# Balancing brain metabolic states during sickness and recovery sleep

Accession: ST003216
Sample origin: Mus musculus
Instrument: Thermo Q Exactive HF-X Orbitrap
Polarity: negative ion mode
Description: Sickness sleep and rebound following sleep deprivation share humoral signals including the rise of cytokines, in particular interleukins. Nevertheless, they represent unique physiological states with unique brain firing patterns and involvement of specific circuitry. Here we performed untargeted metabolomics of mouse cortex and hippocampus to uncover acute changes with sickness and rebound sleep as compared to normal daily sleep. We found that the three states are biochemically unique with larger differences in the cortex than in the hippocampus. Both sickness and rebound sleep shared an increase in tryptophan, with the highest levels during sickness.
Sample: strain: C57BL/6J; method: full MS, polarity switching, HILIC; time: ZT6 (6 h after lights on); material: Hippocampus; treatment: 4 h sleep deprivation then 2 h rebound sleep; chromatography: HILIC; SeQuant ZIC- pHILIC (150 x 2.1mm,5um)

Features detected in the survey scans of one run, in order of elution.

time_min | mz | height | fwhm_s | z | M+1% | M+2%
8.50 | 363.074 | 1.1e6 | 9 | - | - | -
8.50 | 362.077 | 3.2e5 | 11 | - | - | -
8.51 | 121.029 | 4.2e6 | 31 | - | - | -
8.51 | 111.947 | 2.5e6 | 7 | - | - | -
8.51 | 80.965 | 4.4e5 | 10 | - | - | -
8.51 | 168.043 | 3.9e5 | 6 | - | - | -
8.53 | 749.081 | 1.0e6 | 11 | - | - | -
8.53 | 874.096 | 7.9e5 | 10 | 1 | 25 | 35
8.53 | 250.021 | 7.2e5 | 8 | - | - | -
8.53 | 316.034 | 4.2e5 | 13 | - | - | -
8.55 | 624.066 | 1.5e6 | 11 | 1 | 18 | 27
8.55 | 81.953 | 1.1e6 | 9 | - | - | -
8.55 | 106.981 | 1.1e6 | 10 | - | - | -
8.55 | 631.140 | 9.7e5 | 9 | 1 | 29 | -
8.55 | 128.007 | 4.2e5 | 10 | - | - | -
8.55 | 254.034 | 3.7e5 | 18 | - | - | -
8.55 | 751.077 | 3.5e5 | 8 | - | - | -
8.57 | 125.004 | 3.4e6 | 10 | - | - | -
8.57 | 87.045 | 3.3e6 | 58 | - | - | -
8.57 | 506.125 | 2.0e6 | 8 | 1 | 14 | 11
8.57 | 123.998 | 9.5e5 | 10 | - | - | -
8.57 | 124.013 | 9.0e5 | 12 | - | - | -
8.57 | 123.606 | 8.0e5 | 11 | - | - | -
8.57 | 124.410 | 7.7e5 | 11 | - | - | -
8.57 | 374.036 | 4.7e5 | 8 | - | - | -
8.57 | 756.155 | 4.6e5 | 10 | - | - | -
8.57 | 881.169 | 3.5e5 | 6 | - | - | -
8.57 | 302.101 | 3.2e5 | 9 | - | - | -
8.59 | 88.040 | 1.6e6 | 4 | - | - | -
8.59 | 125.001 | 1.5e6 | 6 | - | - | -
8.59 | 76.970 | 7.6e5 | 40 | - | - | -
8.59 | 328.117 | 4.0e5 | 8 | - | - | -
8.59 | 151.016 | 3.3e5 | 6 | - | - | -
8.61 | 78.959 | 3.5e6 | 10 | 1 | 5 | 16
8.61 | 152.996 | 1.5e6 | 10 | - | - | -
8.61 | 181.027 | 1.4e6 | 10 | - | - | -
8.61 | 428.109 | 6.3e5 | 8 | - | - | -
8.61 | 230.020 | 6.1e5 | 10 | - | - | -
8.63 | 157.123 | 4.0e6 | 10 | - | - | -
8.63 | 242.080 | 1.9e6 | 10 | 1 | 9 | -
8.63 | 167.011 | 7.0e5 | 10 | - | - | -
8.64 | 101.061 | 4.3e6 | 8 | - | - | -
8.64 | 71.014 | 1.4e6 | 13 | - | - | -
8.64 | 122.985 | 3.0e5 | 10 | - | - | -
8.64 | 436.159 | 2.9e5 | 8 | - | - | -
8.66 | 304.071 | 4.1e6 | 12 | 1 | 9 | 6
8.66 | 138.019 | 3.6e6 | 7 | - | - | -
8.66 | 379.069 | 3.2e5 | 13 | - | - | -
8.68 | 131.065 | 3.2e6 | 3 | 1 | 6 | -
8.68 | 471.070 | 2.6e6 | 7 | 1 | 14 | -
8.68 | 179.056 | 2.5e6 | 27 | 1 | 7 | -
8.68 | 195.051 | 2.1e6 | 11 | 1 | 9 | -
8.68 | 101.024 | 1.7e6 | 29 | - | - | -
8.68 | 85.029 | 9.5e5 | 22 | - | - | -
8.68 | 119.035 | 5.4e5 | 19 | - | - | -
8.68 | 130.059 | 5.3e5 | 3 | - | - | -
8.68 | 425.111 | 3.0e5 | 17 | - | - | -
8.70 | 87.009 | 4.3e6 | 13 | - | - | -
8.70 | 89.024 | 2.2e6 | 29 | - | - | -
8.70 | 367.105 | 1.9e6 | 8 | 1 | 18 | -
8.70 | 71.014 | 1.5e6 | 9 | - | - | -
8.70 | 386.146 | 5.5e5 | 6 | - | - | -
8.70 | 366.109 | 4.7e5 | 7 | - | - | -
8.70 | 255.077 | 4.2e5 | 7 | - | - | -
8.72 | 110.985 | 1.4e6 | 3 | - | - | -
8.72 | 125.018 | 9.5e5 | 9 | - | - | -
8.72 | 134.047 | 4.0e5 | 8 | - | - | -
8.74 | 202.072 | 1.5e6 | 9 | 1 | 12 | -
8.74 | 346.042 | 1.3e6 | 6 | - | - | -
8.74 | 283.113 | 6.4e5 | 11 | - | - | -
8.74 | 346.037 | 5.2e5 | 9 | - | - | -
8.74 | 130.067 | 3.4e5 | 9 | - | - | -
8.74 | 785.410 | 3.3e5 | 8 | - | - | -
8.76 | 89.037 | 1.2e6 | 7 | - | - | -
8.76 | 92.047 | 9.6e5 | 9 | - | - | -
8.76 | 341.150 | 6.0e5 | 11 | - | - | -
8.76 | 86.025 | 3.6e5 | 13 | - | - | -
8.77 | 392.201 | 3.0e6 | 8 | 1 | 14 | -
8.77 | 131.059 | 2.3e6 | 10 | - | - | -
8.77 | 86.515 | 2.0e6 | 9 | - | - | -
8.77 | 86.516 | 1.5e6 | 9 | - | - | -
8.77 | 608.195 | 1.3e6 | 7 | 1 | 16 | -
8.77 | 477.125 | 1.1e6 | 7 | 1 | 16 | -
8.77 | 96.020 | 1.0e6 | 8 | - | - | -
8.77 | 654.341 | 6.1e5 | 8 | - | - | -
8.77 | 523.270 | 4.8e5 | 6 | - | - | -
8.77 | 739.265 | 3.9e5 | 8 | - | - | -
8.77 | 152.044 | 3.2e5 | 9 | - | - | -
8.77 | 97.028 | 3.2e5 | 8 | - | - | -
8.77 | 331.555 | 3.0e5 | 8 | - | - | -
8.79 | 101.061 | 3.9e6 | 6 | - | - | -
8.79 | 347.053 | 3.5e6 | 9 | - | - | -
8.79 | 693.119 | 1.7e6 | 9 | 1 | 20 | -
8.79 | 80.975 | 1.1e6 | 29 | - | - | -
8.79 | 152.534 | 7.8e5 | 3 | - | - | -
8.79 | 116.928 | 7.0e5 | 11 | - | - | -
8.79 | 664.118 | 5.9e5 | 8 | - | - | -
8.79 | 291.049 | 3.3e5 | 8 | - | - | -
8.81 | 93.034 | 3.8e6 | 10 | - | - | -
8.81 | 87.009 | 3.6e6 | 10 | - | - | -
8.81 | 161.045 | 2.3e6 | 14 | - | - | -
8.81 | 253.130 | 8.3e5 | 8 | - | - | -
8.81 | 242.055 | 5.4e5 | 8 | - | - | -
8.81 | 249.055 | 4.0e5 | 9 | - | - | -
8.83 | 157.123 | 4.3e6 | 10 | - | - | -
8.85 | 174.956 | 2.0e6 | 9 | - | - | -
8.85 | 153.036 | 6.4e5 | 4 | - | - | -
8.85 | 458.048 | 3.8e5 | 7 | - | - | -
8.85 | 126.031 | 3.3e5 | 12 | - | - | -
8.87 | 793.173 | 5.7e5 | 6 | - | - | -
8.87 | 215.115 | 3.4e5 | 7 | - | - | -
8.89 | 115.076 | 4.6e6 | 23 | - | - | -
8.89 | 124.007 | 4.5e6 | 4 | - | - | -
8.89 | 101.061 | 4.3e6 | 7 | - | - | -
8.89 | 127.051 | 2.2e6 | 9 | - | - | -
8.89 | 653.140 | 2.1e6 | 6 | 1 | 22 | -
8.89 | 431.091 | 8.7e5 | 12 | - | - | -
8.89 | 108.012 | 5.0e5 | 7 | - | - | -
8.89 | 143.046 | 4.9e5 | 7 | - | - | -
8.89 | 302.099 | 4.5e5 | 9 | - | - | -
8.90 | 129.092 | 2.3e6 | 21 | - | - | -
8.90 | 418.069 | 9.6e5 | 8 | - | - | -
8.90 | 306.093 | 4.8e5 | 10 | - | - | -
8.90 | 498.103 | 4.2e5 | 8 | - | - | -
8.90 | 103.999 | 3.2e5 | 35 | - | - | -
8.92 | 160.007 | 7.6e5 | 11 | - | - | -
8.92 | 135.541 | 7.3e5 | 8 | - | - | -
8.92 | 99.045 | 5.1e5 | 12 | - | - | -
8.92 | 179.046 | 3.5e5 | 9 | - | - | -
8.92 | 73.569 | 3.1e5 | 8 | - | - | -
8.94 | 157.123 | 3.9e6 | 4 | - | - | -
8.94 | 613.161 | 3.8e6 | 9 | 1 | 21 | 8
8.94 | 288.066 | 2.1e6 | 11 | 1 | 12 | -
8.94 | 153.532 | 1.7e6 | 9 | 2 | 22 | -
8.94 | 254.078 | 1.7e6 | 10 | 1 | 13 | -
8.94 | 188.056 | 1.6e6 | 3 | - | - | -
8.94 | 286.060 | 9.6e5 | 10 | - | - | -
8.94 | 129.541 | 8.6e5 | 6 | - | - | -
8.94 | 177.034 | 6.7e5 | 9 | - | - | -
8.94 | 197.057 | 4.3e5 | 9 | - | - | -
8.94 | 76.771 | 4.1e5 | 10 | - | - | -
8.94 | 166.018 | 3.8e5 | 8 | - | - | -
8.94 | 408.011 | 3.6e5 | 7 | - | - | -
8.94 | 304.523 | 3.5e5 | 8 | - | - | -
8.94 | 307.642 | 3.5e5 | 8 | - | - | -
8.94 | 185.057 | 3.4e5 | 9 | - | - | -
8.96 | 307.074 | 3.7e6 | 9 | - | - | -
8.96 | 76.520 | 3.5e6 | 8 | - | - | -
8.96 | 80.975 | 3.2e6 | 11 | - | - | -
8.96 | 76.521 | 2.9e6 | 10 | - | - | -
8.96 | 228.099 | 1.4e6 | 10 | - | - | -
8.96 | 210.088 | 1.2e6 | 9 | - | - | -
8.96 | 969.187 | 1.1e6 | 9 | 1 | 39 | -
8.96 | 143.046 | 1.0e6 | 9 | - | - | -
8.96 | 218.067 | 8.0e5 | 9 | - | - | -
8.96 | 388.058 | 7.6e5 | 8 | - | - | -
8.96 | 260.089 | 5.2e5 | 12 | - | - | -
8.96 | 808.172 | 5.0e5 | 7 | - | - | -
8.96 | 76.771 | 3.2e5 | 11 | - | - | -
8.96 | 257.054 | 3.1e5 | 7 | - | - | -
8.98 | 227.044 | 7.3e5 | 4 | - | - | -
8.98 | 145.051 | 5.3e5 | 12 | - | - | -
8.98 | 482.040 | 4.0e5 | 10 | - | - | -
8.98 | 153.067 | 3.4e5 | 9 | - | - | -
8.98 | 145.069 | 3.4e5 | 7 | - | - | -
9.00 | 138.020 | 4.0e6 | 11 | - | - | -
9.00 | 146.058 | 2.1e6 | 6 | - | - | -
9.00 | 306.085 | 1.4e6 | 12 | - | - | -
9.00 | 121.041 | 9.5e5 | 18 | - | - | -
9.00 | 291.131 | 9.1e5 | 7 | - | - | -
9.00 | 125.035 | 7.3e5 | 9 | - | - | -
9.00 | 306.109 | 5.4e5 | 3 | - | - | -
9.00 | 153.033 | 4.4e5 | 9 | - | - | -
9.00 | 107.025 | 3.6e5 | 12 | - | - | -
9.00 | 167.044 | 3.6e5 | 8 | - | - | -
9.00 | 145.572 | 3.0e5 | 8 | - | - | -
9.02 | 328.058 | 1.4e6 | 17 | 1 | 13 | -
9.02 | 101.072 | 9.4e5 | 9 | - | - | -
9.02 | 146.051 | 8.1e5 | 4 | - | - | -
9.02 | 635.143 | 4.0e5 | 12 | - | - | -
9.02 | 410.050 | 4.0e5 | 6 | - | - | -
9.02 | 109.041 | 3.2e5 | 17 | - | - | -
9.02 | 809.155 | 3.0e5 | 9 | - | - | -
9.03 | 172.901 | 5.3e5 | 30 | - | - | -
9.03 | 131.001 | 4.4e5 | 7 | - | - | -
9.03 | 314.097 | 3.4e5 | 7 | - | - | -
9.03 | 292.115 | 3.3e5 | 6 | - | - | -
9.03 | 113.036 | 3.1e5 | 14 | - | - | -
9.03 | 281.045 | 2.9e5 | 10 | - | - | -
9.05 | 157.123 | 4.1e6 | 12 | - | - | -
9.05 | 131.046 | 2.8e6 | 8 | - | - | -
9.05 | 144.067 | 8.0e5 | 10 | - | - | -
9.07 | 487.178 | 6.9e5 | 6 | - | - | -
9.07 | 263.009 | 6.5e5 | 8 | - | - | -
9.07 | 145.533 | 6.4e5 | 9 | - | - | -
9.07 | 250.019 | 4.8e5 | 10 | - | - | -
9.07 | 170.046 | 3.5e5 | 9 | - | - | -
9.07 | 234.923 | 3.0e5 | 13 | - | - | -
9.09 | 101.061 | 4.3e6 | 14 | 1 | 13 | 77
9.09 | 174.956 | 4.3e6 | 11 | - | - | -
9.09 | 231.062 | 1.4e6 | 9 | - | - | -
9.09 | 327.997 | 4.4e5 | 6 | - | - | -
9.09 | 151.056 | 3.3e5 | 10 | - | - | -
9.09 | 129.032 | 3.2e5 | 10 | - | - | -
9.11 | 488.162 | 4.2e6 | 8 | 1 | 21 | -
9.11 | 315.081 | 2.3e6 | 8 | 1 | 9 | -
9.11 | 293.099 | 1.9e6 | 8 | - | - | -
9.11 | 365.135 | 8.2e5 | 9 | - | - | -
9.11 | 357.134 | 7.6e5 | 8 | - | - | -
9.11 | 100.040 | 4.4e5 | 9 | - | - | -
9.11 | 107.066 | 4.2e5 | 7 | - | - | -
9.11 | 134.049 | 3.8e5 | 8 | - | - | -
9.11 | 301.966 | 3.5e5 | 9 | - | - | -
9.13 | 228.028 | 4.2e6 | 3 | 1 | 10 | -
9.13 | 175.025 | 2.8e6 | 11 | - | - | -
9.13 | 129.019 | 2.3e6 | 9 | - | - | -
9.13 | 168.028 | 1.1e6 | 6 | - | - | -
9.13 | 349.018 | 5.5e5 | 6 | - | - | -
9.13 | 331.055 | 4.9e5 | 6 | - | - | -
9.13 | 245.971 | 3.0e5 | 11 | - | - | -
9.15 | 158.952 | 2.0e6 | 3 | - | - | -
9.15 | 146.052 | 1.6e6 | 10 | - | - | -
9.15 | 261.073 | 1.0e6 | 8 | - | - | -
9.15 | 146.561 | 6.5e5 | 10 | - | - | -
9.15 | 98.025 | 6.2e5 | 58 | - | - | -
9.15 | 251.973 | 4.3e5 | 4 | - | - | -
9.15 | 106.041 | 4.2e5 | 6 | - | - | -
9.16 | 138.020 | 3.6e6 | 22 | - | - | -
9.16 | 130.051 | 2.0e6 | 3 | - | - | -
9.16 | 163.073 | 1.2e6 | 44 | - | - | -
9.16 | 329.112 | 1.1e6 | 6 | - | - | -
9.16 | 292.062 | 8.7e5 | 8 | - | - | -
9.16 | 254.698 | 8.0e5 | 9 | - | - | -
9.16 | 250.010 | 7.2e5 | 7 | - | - | -
9.16 | 204.051 | 6.3e5 | 7 | - | - | -
9.18 | 158.952 | 4.4e6 | 8 | - | - | -
9.18 | 87.045 | 2.9e6 | 22 | - | - | -
9.18 | 84.009 | 1.9e6 | 38 | - | - | -
9.18 | 382.550 | 1.0e6 | 8 | 2 | 26 | -
9.18 | 411.094 | 6.3e5 | 4 | - | - | -
9.18 | 236.929 | 6.2e5 | 10 | - | - | -
9.18 | 174.088 | 3.5e5 | 10 | - | - | -
9.18 | 321.130 | 3.1e5 | 9 | - | - | -
9.20 | 96.969 | 4.6e6 | 4 | - | - | -
9.20 | 178.054 | 1.4e6 | 4 | - | - | -
9.20 | 184.938 | 8.8e5 | 7 | - | - | -
9.20 | 766.109 | 4.5e5 | 10 | - | - | -
9.20 | 343.057 | 4.4e5 | 9 | - | - | -
9.20 | 154.027 | 3.3e5 | 8 | - | - | -
9.20 | 140.941 | 3.1e5 | 9 | - | - | -
9.22 | 222.923 | 4.4e6 | 9 | - | - | -
9.22 | 176.045 | 3.6e6 | 3 | - | - | -
9.22 | 264.041 | 3.4e6 | 7 | - | - | -
9.22 | 204.913 | 1.7e6 | 9 | - | - | -
9.22 | 115.003 | 1.6e6 | 4 | - | - | -
9.22 | 346.023 | 1.1e6 | 7 | - | - | -
9.22 | 428.004 | 1.0e6 | 8 | - | - | -
9.22 | 282.890 | 5.9e5 | 8 | - | - | -
9.22 | 82.979 | 4.9e5 | 10 | - | - | -
9.22 | 468.129 | 2.9e5 | 6 | - | - | -
9.24 | 115.076 | 4.3e6 | 13 | - | - | -
9.24 | 101.061 | 3.9e6 | 17 | - | - | -
9.24 | 93.034 | 3.6e6 | 19 | - | - | -
9.24 | 143.108 | 3.1e6 | 31 | - | - | -
9.24 | 152.012 | 1.7e6 | 8 | - | - | -
9.24 | 286.895 | 1.3e6 | 7 | - | - | -
9.24 | 244.938 | 1.2e6 | 9 | - | - | -
9.24 | 95.962 | 1.1e6 | 9 | - | - | -
9.24 | 611.071 | 3.5e5 | 4 | - | - | -
9.24 | 693.053 | 3.0e5 | 4 | - | - | -
9.26 | 156.030 | 3.9e6 | 4 | - | - | -
9.26 | 122.985 | 1.5e6 | 9 | - | - | -
9.28 | 357.107 | 5.5e5 | 12 | - | - | -
9.28 | 89.044 | 5.3e5 | 6 | - | - | -
9.29 | 439.089 | 1.1e6 | 7 | - | - | -
9.29 | 132.040 | 5.4e5 | 11 | - | - | -
9.31 | 86.517 | 2.4e6 | 7 | - | - | -
9.31 | 160.061 | 1.9e6 | 10 | - | - | -
9.31 | 296.030 | 1.8e6 | 9 | - | - | -
9.31 | 140.012 | 7.6e5 | 9 | - | - | -
9.31 | 76.970 | 7.5e5 | 54 | - | - | -
9.31 | 220.179 | 6.1e5 | 112 | - | - | -
9.31 | 133.061 | 6.1e5 | 10 | - | - | -
9.31 | 318.012 | 5.2e5 | 6 | - | - | -
9.31 | 343.091 | 3.4e5 | 9 | - | - | -
9.31 | 278.004 | 3.0e5 | 12 | - | - | -
9.33 | 129.092 | 2.5e6 | 17 | 1 | 11 | -
9.33 | 429.104 | 1.0e6 | 9 | - | - | -
9.33 | 397.114 | 8.1e5 | 8 | - | - | -
9.33 | 532.155 | 4.6e5 | 11 | - | - | -
9.33 | 84.045 | 4.5e5 | 14 | - | - | -
9.33 | 152.996 | 4.2e5 | 12 | - | - | -
9.35 | 157.123 | 3.9e6 | 14 | - | - | -
9.35 | 173.374 | 1.6e6 | 9 | 2 | 30 | -
9.35 | 174.711 | 1.5e6 | 11 | - | - | -
9.35 | 273.966 | 1.1e6 | 6 | - | - | -
9.35 | 180.900 | 7.5e5 | 18 | - | - | -
9.35 | 133.027 | 7.3e5 | 10 | - | - | -
9.35 | 71.014 | 5.7e5 | 12 | - | - | -
9.35 | 215.045 | 3.2e5 | 9 | - | - | -
9.37 | 137.040 | 3.9e6 | 7 | - | - | -
9.37 | 174.053 | 3.1e6 | 8 | - | - | -
9.37 | 174.029 | 2.0e6 | 11 | - | - | -
9.37 | 389.097 | 2.0e6 | 8 | - | - | -
9.37 | 108.042 | 8.5e5 | 9 | - | - | -
9.37 | 572.162 | 5.2e5 | 8 | - | - | -
9.37 | 451.086 | 4.8e5 | 7 | - | - | -
9.37 | 96.993 | 4.3e5 | 12 | - | - | -
9.37 | 131.048 | 3.3e5 | 9 | - | - | -
9.37 | 425.136 | 3.1e5 | 8 | - | - | -
9.37 | 77.028 | 3.1e5 | 6 | - | - | -
9.39 | 78.959 | 3.6e6 | 4 | - | - | -
9.39 | 174.048 | 2.9e6 | 6 | - | - | -
9.39 | 74.025 | 2.6e6 | 10 | - | - | -
9.39 | 174.032 | 1.8e6 | 9 | - | - | -
9.39 | 174.083 | 1.7e6 | 6 | - | - | -
9.39 | 161.045 | 1.0e6 | 11 | - | - | -
9.39 | 307.114 | 4.6e5 | 7 | - | - | -
9.39 | 166.051 | 3.9e5 | 76 | - | - | -
9.39 | 315.096 | 2.9e5 | 4 | - | - | -
9.41 | 371.071 | 1.5e6 | 9 | - | - | -
9.41 | 273.038 | 1.4e6 | 9 | - | - | -
9.41 | 320.987 | 7.0e5 | 8 | - | - | -
9.41 | 411.078 | 6.0e5 | 9 | - | - | -
9.41 | 557.080 | 4.6e5 | 8 | - | - | -
9.41 | 205.960 | 4.3e5 | 11 | - | - | -
9.42 | 156.946 | 1.4e6 | 31 | - | - | -
9.42 | 129.056 | 5.1e5 | 106 | - | - | -
9.42 | 234.923 | 3.7e5 | 30 | - | - | -
9.44 | 329.060 | 5.6e5 | 7 | - | - | -
9.44 | 386.062 | 5.2e5 | 7 | - | - | -
9.44 | 382.100 | 3.7e5 | 6 | - | - | -
9.46 | 73.029 | 1.9e6 | 18 | - | - | -
9.46 | 103.004 | 3.4e5 | 13 | - | - | -
9.46 | 154.012 | 3.2e5 | 12 | - | - | -
9.48 | 78.959 | 3.3e6 | 6 | - | - | -
9.48 | 346.054 | 2.7e6 | 9 | 1 | 10 | -
9.48 | 304.044 | 8.4e5 | 8 | - | - | -
9.50 | 101.061 | 4.3e6 | 9 | - | - | -
9.50 | 343.020 | 2.7e6 | 7 | 1 | 6 | -
9.50 | 112.052 | 2.1e6 | 16 | - | - | -
9.50 | 300.049 | 1.6e6 | 10 | - | - | -
9.50 | 402.987 | 3.8e5 | 8 | - | - | -
9.52 | 115.076 | 4.1e6 | 7 | - | - | -
9.52 | 248.984 | 1.3e6 | 9 | - | - | -
9.52 | 212.962 | 5.2e5 | 8 | - | - | -
9.52 | 252.988 | 5.0e5 | 9 | - | - | -
9.54 | 138.020 | 3.6e6 | 8 | - | - | -
9.54 | 495.042 | 2.4e6 | 7 | 1 | 13 | -
9.54 | 73.029 | 2.1e6 | 4 | - | - | -
9.54 | 659.115 | 3.6e5 | 7 | - | - | -
9.54 | 170.997 | 3.4e5 | 9 | - | - | -
9.54 | 343.057 | 3.3e5 | 17 | 1 | 25 | -
9.56 | 428.026 | 3.3e6 | 8 | 1 | 14 | -
9.56 | 487.100 | 2.6e6 | 9 | 1 | 15 | 3
9.56 | 274.104 | 2.2e6 | 9 | 1 | 12 | -
9.56 | 174.088 | 1.0e6 | 9 | - | - | -
9.56 | 131.082 | 6.9e5 | 8 | - | - | -
9.56 | 191.020 | 4.5e5 | 21 | - | - | -
9.56 | 80.758 | 3.1e5 | 9 | - | - | -
9.56 | 498.077 | 3.0e5 | 9 | - | - | -
9.56 | 280.023 | 2.9e5 | 11 | - | - | -
9.56 | 324.026 | 2.9e5 | 7 | - | - | -
9.57 | 168.991 | 1.6e6 | 3 | - | - | -
9.57 | 647.065 | 1.2e6 | 7 | 1 | 22 | -
9.57 | 405.010 | 8.8e5 | 8 | 1 | 13 | -
9.57 | 401.006 | 8.1e5 | 8 | 1 | 12 | -
9.57 | 498.993 | 5.5e5 | 8 | - | - | -
9.57 | 553.048 | 4.2e5 | 7 | - | - | -
9.57 | 464.977 | 3.8e5 | 7 | - | - | -
9.59 | 211.001 | 5.5e5 | 11 | - | - | -
9.61 | 73.029 | 2.4e6 | 8 | 1 | 4 | -
9.61 | 493.027 | 1.8e6 | 7 | 1 | 13 | -
9.61 | 84.009 | 1.5e6 | 12 | - | - | -
9.61 | 334.125 | 8.6e5 | 9 | 1 | 15 | -
9.61 | 99.009 | 6.6e5 | 10 | - | - | -
9.61 | 341.004 | 4.0e5 | 8 | - | - | -
9.63 | 156.946 | 1.4e6 | 8 | - | - | -
9.63 | 171.139 | 1.4e6 | 6 | - | - | -
9.63 | 154.062 | 1.1e6 | 47 | - | - | -
9.63 | 399.010 | 3.3e5 | 6 | - | - | -
9.65 | 121.029 | 3.9e6 | 20 | - | - | -
9.65 | 101.061 | 3.9e6 | 8 | - | - | -
9.65 | 138.020 | 3.6e6 | 9 | - | - | -
9.65 | 246.968 | 1.5e6 | 9 | 1 | 4 | 9
9.65 | 278.528 | 1.4e6 | 9 | - | - | -
9.65 | 210.028 | 8.8e5 | 3 | - | - | -
9.65 | 344.039 | 6.6e5 | 9 | 1 | 17 | -
9.65 | 103.040 | 5.9e5 | 6 | - | - | -
9.65 | 116.928 | 5.7e5 | 6 | - | - | -
9.65 | 429.058 | 4.3e5 | 8 | 1 | 14 | -
9.65 | 250.973 | 3.5e5 | 10 | - | - | -
9.65 | 116.080 | 3.3e5 | 87 | - | - | -
9.65 | 228.957 | 3.2e5 | 8 | - | - | -
9.65 | 580.046 | 3.2e5 | 7 | - | - | -
9.65 | 324.945 | 3.0e5 | 9 | - | - | -
9.67 | 338.989 | 3.7e6 | 8 | 1 | 6 | 2
9.67 | 258.038 | 1.1e6 | 8 | - | - | -
9.67 | 398.955 | 7.7e5 | 7 | - | - | -
9.67 | 409.113 | 3.7e5 | 7 | - | - | -
